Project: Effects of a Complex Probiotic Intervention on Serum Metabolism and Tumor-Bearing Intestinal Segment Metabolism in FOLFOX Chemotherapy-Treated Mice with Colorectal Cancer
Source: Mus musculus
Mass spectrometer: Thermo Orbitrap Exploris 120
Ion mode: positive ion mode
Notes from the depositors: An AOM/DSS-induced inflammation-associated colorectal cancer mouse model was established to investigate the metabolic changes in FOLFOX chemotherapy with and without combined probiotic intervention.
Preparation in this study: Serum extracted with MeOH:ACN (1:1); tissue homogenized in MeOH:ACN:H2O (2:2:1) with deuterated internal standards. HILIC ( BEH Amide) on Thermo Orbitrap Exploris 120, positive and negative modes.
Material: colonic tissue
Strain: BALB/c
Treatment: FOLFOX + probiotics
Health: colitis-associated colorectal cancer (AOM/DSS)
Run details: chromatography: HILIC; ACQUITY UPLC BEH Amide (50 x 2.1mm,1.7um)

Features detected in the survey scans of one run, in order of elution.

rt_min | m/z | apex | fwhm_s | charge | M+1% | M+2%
0.75 | 452.394 | 1.4e5 | 83 | - | - | -
0.75 | 320.144 | 1.4e5 | 3 | - | - | -
0.75 | 756.494 | 1.3e5 | 7 | - | - | -
0.75 | 283.175 | 1.1e5 | 17 | - | - | -
0.75 | 497.423 | 9.1e4 | 5 | - | - | -
0.75 | 172.087 | 8.9e4 | 13 | - | - | -
0.75 | 700.488 | 8.4e4 | 4 | - | - | -
0.75 | 217.104 | 8.2e4 | 16 | - | - | -
0.76 | 274.274 | 7.3e5 | 23 | - | - | -
0.76 | 688.490 | 5.0e5 | 5 | 1 | 51 | -
0.76 | 99.091 | 2.8e5 | 25 | - | - | -
0.76 | 379.248 | 2.5e5 | 9 | - | - | -
0.76 | 150.055 | 1.8e5 | 23 | - | - | -
0.76 | 171.055 | 1.7e5 | 16 | - | - | -
0.76 | 438.378 | 1.6e5 | 81 | - | - | -
0.76 | 365.202 | 1.5e5 | 4 | - | - | -
0.76 | 541.449 | 1.0e5 | 6 | - | - | -
0.76 | 135.044 | 1.0e5 | 22 | - | - | -
0.76 | 187.107 | 9.9e4 | 4 | - | - | -
0.76 | 246.069 | 9.3e4 | 15 | - | - | -
0.76 | 849.558 | 9.3e4 | 10 | - | - | -
0.77 | 226.180 | 5.6e5 | 3 | - | - | -
0.77 | 244.190 | 4.3e5 | 3 | - | - | -
0.77 | 270.315 | 4.0e5 | 4 | - | - | -
0.77 | 740.463 | 3.1e5 | 7 | 1 | 34 | -
0.77 | 358.227 | 1.9e5 | 3 | - | - | -
0.77 | 140.082 | 1.4e5 | 4 | - | - | -
0.77 | 146.060 | 1.3e5 | 18 | - | - | -
0.77 | 300.201 | 1.1e5 | 20 | - | - | -
0.77 | 219.174 | 1.0e5 | 22 | - | - | -
0.77 | 130.086 | 8.8e4 | 23 | - | - | -
0.79 | 251.077 | 8.3e5 | 3 | - | - | -
0.79 | 346.331 | 1.8e5 | 5 | - | - | -
0.79 | 144.174 | 1.7e5 | 3 | - | - | -
0.79 | 287.077 | 1.7e5 | 21 | - | - | -
0.79 | 538.519 | 1.4e5 | 16 | - | - | -
0.79 | 337.237 | 1.3e5 | 8 | - | - | -
0.79 | 174.066 | 1.3e5 | 20 | - | - | -
0.79 | 167.092 | 1.2e5 | 4 | - | - | -
0.79 | 143.081 | 9.8e4 | 4 | - | - | -
